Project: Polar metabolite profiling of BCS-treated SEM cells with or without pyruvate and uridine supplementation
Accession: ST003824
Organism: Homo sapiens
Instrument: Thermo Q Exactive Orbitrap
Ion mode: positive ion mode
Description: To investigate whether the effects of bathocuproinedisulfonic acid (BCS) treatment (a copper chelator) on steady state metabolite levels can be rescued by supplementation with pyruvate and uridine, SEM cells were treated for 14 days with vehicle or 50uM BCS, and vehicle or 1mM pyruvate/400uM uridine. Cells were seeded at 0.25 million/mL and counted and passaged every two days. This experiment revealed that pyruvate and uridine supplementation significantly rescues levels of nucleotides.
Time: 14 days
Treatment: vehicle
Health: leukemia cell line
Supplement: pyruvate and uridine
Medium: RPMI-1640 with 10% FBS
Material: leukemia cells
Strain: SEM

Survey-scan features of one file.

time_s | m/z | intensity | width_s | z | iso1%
744 | 827.916 | 1.6e5 | 34 | 3 | 138
744 | 304.022 | 1.0e5 | 18 | - | -
744 | 709.641 | 1.0e5 | 35 | - | -
744 | 993.298 | 9.4e4 | 34 | - | -
744 | 345.048 | 9.4e4 | 18 | 1 | 27
744 | 284.990 | 7.8e4 | 20 | - | -
744 | 994.100 | 6.7e4 | 20 | - | -
744 | 278.973 | 5.1e4 | 21 | - | -
744 | 483.972 | 5.0e4 | 15 | - | -
745 | 176.139 | 1.1e5 | 17 | - | -
745 | 993.900 | 8.7e4 | 46 | - | -
745 | 271.005 | 8.7e4 | 11 | - | -
745 | 361.038 | 8.2e4 | 14 | - | -
745 | 383.020 | 7.0e4 | 15 | - | -
745 | 259.938 | 6.7e4 | 18 | - | -
745 | 286.979 | 5.8e4 | 9 | - | -
745 | 210.100 | 4.7e4 | 101 | - | -
745 | 232.042 | 4.6e4 | 26 | - | -
745 | 193.133 | 4.2e4 | 115 | - | -
745 | 266.050 | 4.0e4 | 8 | - | -
747 | 505.957 | 4.1e5 | 18 | - | -
747 | 243.964 | 3.5e5 | 18 | 1 | 8
747 | 189.159 | 3.3e5 | 17 | 1 | 9
747 | 993.499 | 1.3e5 | 24 | - | -
747 | 993.699 | 9.8e4 | 38 | - | -
747 | 823.589 | 7.9e4 | 17 | 3 | 80
747 | 464.938 | 5.4e4 | 21 | - | -
747 | 830.669 | 5.1e4 | 18 | - | -
747 | 993.098 | 4.9e4 | 25 | - | -
747 | 292.987 | 4.5e4 | 12 | - | -
748 | 546.986 | 7.6e4 | 15 | - | -
748 | 507.960 | 6.7e4 | 21 | - | -
748 | 527.940 | 6.3e4 | 20 | - | -
748 | 823.423 | 6.2e4 | 12 | 3 | 116
750 | 433.037 | 6.6e4 | 14 | - | -
750 | 112.050 | 6.1e4 | 31 | - | -
750 | 429.085 | 4.1e4 | 14 | - | -
751 | 400.086 | 4.1e4 | 9 | - | -
753 | 306.091 | 9.9e4 | 11 | - | -
753 | 328.073 | 5.8e4 | 9 | - | -
754 | 218.987 | 9.4e4 | 9 | - | -
754 | 621.688 | 4.2e4 | 18 | - | -
754 | 191.139 | 3.9e4 | 29 | - | -
756 | 115.086 | 2.2e5 | 17 | - | -
756 | 402.085 | 6.4e4 | 14 | - | -
756 | 70.065 | 5.6e4 | 22 | - | -
756 | 370.095 | 4.5e4 | 11 | - | -
756 | 164.128 | 4.0e4 | 77 | - | -
757 | 190.049 | 6.0e4 | 471 | - | -
757 | 407.041 | 4.9e4 | 12 | - | -
757 | 412.926 | 4.3e4 | 23 | - | -
761 | 453.953 | 6.1e4 | 23 | - | -
762 | 407.983 | 1.1e5 | 19 | - | -
764 | 369.247 | 1.2e5 | 17 | 1 | 22
764 | 536.005 | 8.1e4 | 20 | - | -
765 | 424.100 | 1.4e5 | 11 | 1 | 14
773 | 261.993 | 9.2e4 | 17 | - | -
773 | 446.093 | 5.8e4 | 19 | - | -
774 | 161.128 | 4.5e5 | 20 | 1 | 7
774 | 144.102 | 1.8e5 | 19 | - | -
778 | 584.135 | 8.5e4 | 26 | - | -
781 | 363.054 | 6.2e4 | 12 | - | -
784 | 526.996 | 9.9e4 | 14 | - | -
784 | 405.007 | 9.7e4 | 12 | - | -
784 | 548.965 | 9.4e4 | 17 | 1 | 26
785 | 545.964 | 1.4e5 | 22 | 1 | 28
785 | 598.065 | 8.6e4 | 12 | - | -
785 | 563.973 | 5.8e4 | 20 | - | -
787 | 523.996 | 3.9e5 | 20 | 1 | 11
788 | 152.056 | 4.3e4 | 54 | - | -
790 | 405.967 | 7.1e4 | 15 | - | -
791 | 366.064 | 6.5e4 | 14 | - | -
791 | 451.937 | 4.2e4 | 15 | - | -
793 | 371.019 | 4.7e4 | 12 | - | -
795 | 499.001 | 5.1e4 | 28 | - | -
796 | 139.123 | 3.4e5 | 528 | - | -
796 | 111.091 | 3.1e5 | 491 | - | -
798 | 101.071 | 4.5e5 | 59 | - | -
798 | 499.985 | 1.4e5 | 20 | - | -
798 | 100.087 | 1.1e5 | 53 | - | -
799 | 827.749 | 4.1e4 | 17 | - | -
804 | 127.061 | 1.6e5 | 68 | - | -
807 | 182.165 | 4.6e4 | 447 | - | -
812 | 234.982 | 4.2e4 | 14 | - | -
819 | 177.108 | 5.2e4 | 17 | - | -
821 | 199.090 | 8.1e4 | 15 | - | -
821 | 347.070 | 5.8e4 | 11 | - | -
821 | 734.977 | 5.0e4 | 20 | - | -
823 | 246.180 | 1.8e5 | 15 | - | -
823 | 136.100 | 1.0e5 | 15 | - | -
823 | 84.080 | 5.5e4 | 22 | - | -
824 | 154.123 | 2.1e5 | 15 | - | -
824 | 90.094 | 9.1e4 | 17 | - | -
824 | 137.116 | 8.8e4 | 17 | - | -
826 | 476.194 | 1.4e5 | 9 | - | -
826 | 154.129 | 6.1e4 | 15 | - | -
826 | 380.127 | 5.4e4 | 6 | - | -
827 | 665.124 | 6.3e5 | 9 | 1 | 23
827 | 304.065 | 5.9e5 | 12 | 1 | 14
827 | 367.132 | 5.3e5 | 9 | 1 | 15
827 | 366.038 | 3.0e5 | 14 | 1 | 15
827 | 276.070 | 1.8e5 | 12 | - | -
827 | 286.055 | 1.8e5 | 9 | - | -
827 | 205.085 | 1.1e5 | 470 | - | -
827 | 194.044 | 1.1e5 | 12 | - | -
827 | 258.060 | 9.9e4 | 9 | - | -
827 | 212.055 | 9.1e4 | 9 | - | -
827 | 687.103 | 8.4e4 | 9 | - | -
827 | 555.142 | 7.5e4 | 9 | - | -
827 | 388.020 | 6.9e4 | 15 | - | -
827 | 382.013 | 5.2e4 | 12 | - | -
827 | 401.047 | 4.7e4 | 11 | - | -
829 | 385.070 | 6.2e4 | 12 | - | -
830 | 536.007 | 2.1e5 | 20 | - | -
830 | 500.969 | 1.0e5 | 19 | - | -
830 | 540.947 | 9.1e4 | 39 | 1 | 34
830 | 517.995 | 7.9e4 | 37 | - | -
830 | 407.052 | 3.9e4 | 11 | - | -
832 | 557.973 | 5.2e4 | 19 | - | -
838 | 779.510 | 1.2e5 | 9 | - | -
840 | 779.783 | 6.4e4 | 43 | - | -
840 | 779.692 | 4.8e4 | 42 | - | -
841 | 714.803 | 7.9e4 | 42 | - | -
843 | 779.875 | 5.1e4 | 12 | - | -
846 | 714.720 | 1.2e5 | 18 | - | -
846 | 714.553 | 1.1e5 | 17 | 3 | 71
846 | 185.118 | 1.1e5 | 9 | - | -
846 | 714.469 | 7.3e4 | 37 | 2 | 58
847 | 70.065 | 1.6e5 | 9 | - | -
847 | 779.419 | 8.6e4 | 17 | - | -
847 | 779.327 | 5.8e4 | 15 | - | -
847 | 857.460 | 4.6e4 | 31 | - | -
849 | 197.100 | 4.0e5 | 20 | 1 | 7
849 | 175.112 | 2.1e5 | 23 | - | -
849 | 366.064 | 1.3e5 | 17 | - | -
849 | 238.114 | 6.1e4 | 22 | - | -
849 | 371.019 | 5.5e4 | 15 | - | -
849 | 212.212 | 4.9e4 | 373 | - | -
850 | 130.097 | 2.6e5 | 22 | - | -
850 | 175.126 | 2.4e5 | 18 | - | -
850 | 154.044 | 1.4e5 | 528 | - | -
850 | 75.075 | 8.7e4 | 23 | - | -
850 | 229.090 | 7.6e4 | 18 | - | -
850 | 213.074 | 5.1e4 | 17 | - | -
850 | 349.038 | 4.5e4 | 18 | - | -
850 | 235.056 | 4.1e4 | 15 | - | -
852 | 176.116 | 5.0e5 | 23 | 1 | 8
852 | 158.092 | 3.3e5 | 22 | 1 | 8
852 | 184.129 | 2.4e5 | 22 | - | -
852 | 714.636 | 1.2e5 | 18 | - | -
852 | 253.096 | 6.3e4 | 23 | - | -
852 | 371.210 | 4.9e4 | 9 | - | -
852 | 779.965 | 4.6e4 | 12 | - | -
853 | 207.109 | 2.0e5 | 20 | - | -
853 | 185.118 | 1.6e5 | 20 | - | -
853 | 219.082 | 1.4e5 | 20 | - | -
853 | 138.105 | 1.0e5 | 22 | - | -
853 | 175.129 | 8.5e4 | 25 | - | -
853 | 580.951 | 7.9e4 | 15 | - | -
853 | 185.134 | 7.7e4 | 23 | - | -
853 | 179.090 | 6.1e4 | 22 | - | -
853 | 157.108 | 5.9e4 | 23 | - | -
853 | 203.222 | 4.0e4 | 28 | - | -
855 | 116.070 | 1.5e5 | 28 | - | -
855 | 218.186 | 1.4e5 | 54 | - | -
855 | 167.103 | 1.0e5 | 20 | - | -
855 | 558.983 | 9.9e4 | 17 | - | -
855 | 175.179 | 9.3e4 | 20 | - | -
855 | 779.601 | 8.9e4 | 28 | - | -
855 | 187.131 | 7.2e4 | 20 | - | -
855 | 122.084 | 5.0e4 | 26 | - | -
855 | 175.131 | 4.8e4 | 25 | - | -
856 | 185.135 | 1.2e5 | 22 | - | -
856 | 147.168 | 8.2e4 | 36 | - | -
856 | 710.500 | 4.3e4 | 15 | - | -
856 | 207.159 | 4.2e4 | 457 | - | -
858 | 857.360 | 4.7e4 | 17 | - | -
860 | 70.065 | 1.2e5 | 9 | - | -
860 | 235.169 | 3.9e4 | 324 | - | -
861 | 709.640 | 6.8e4 | 8 | - | -
861 | 321.911 | 4.3e4 | 216 | - | -
863 | 539.992 | 8.1e4 | 39 | - | -
873 | 745.939 | 6.2e4 | 16 | 1 | 37
877 | 723.969 | 9.4e4 | 17 | 1 | 28
880 | 189.134 | 1.0e5 | 20 | - | -
881 | 184.180 | 1.0e5 | 511 | - | -
884 | 543.046 | 5.2e4 | 16 | - | -
884 | 524.066 | 4.0e4 | 14 | - | -
886 | 521.063 | 2.0e5 | 16 | 1 | 21
891 | 241.154 | 5.8e4 | 459 | - | -
900 | 172.133 | 1.5e5 | 478 | 1 | 12
905 | 276.194 | 4.3e4 | 369 | - | -
911 | 191.127 | 6.4e4 | 465 | - | -
912 | 158.117 | 4.6e4 | 454 | - | -
915 | 262.887 | 5.3e4 | 15 | - | -
917 | 257.932 | 1.4e5 | 14 | - | -
917 | 273.253 | 4.1e4 | 84 | - | -
919 | 457.939 | 5.1e4 | 18 | - | -
920 | 475.968 | 8.1e4 | 18 | - | -
920 | 450.928 | 7.1e4 | 14 | - | -
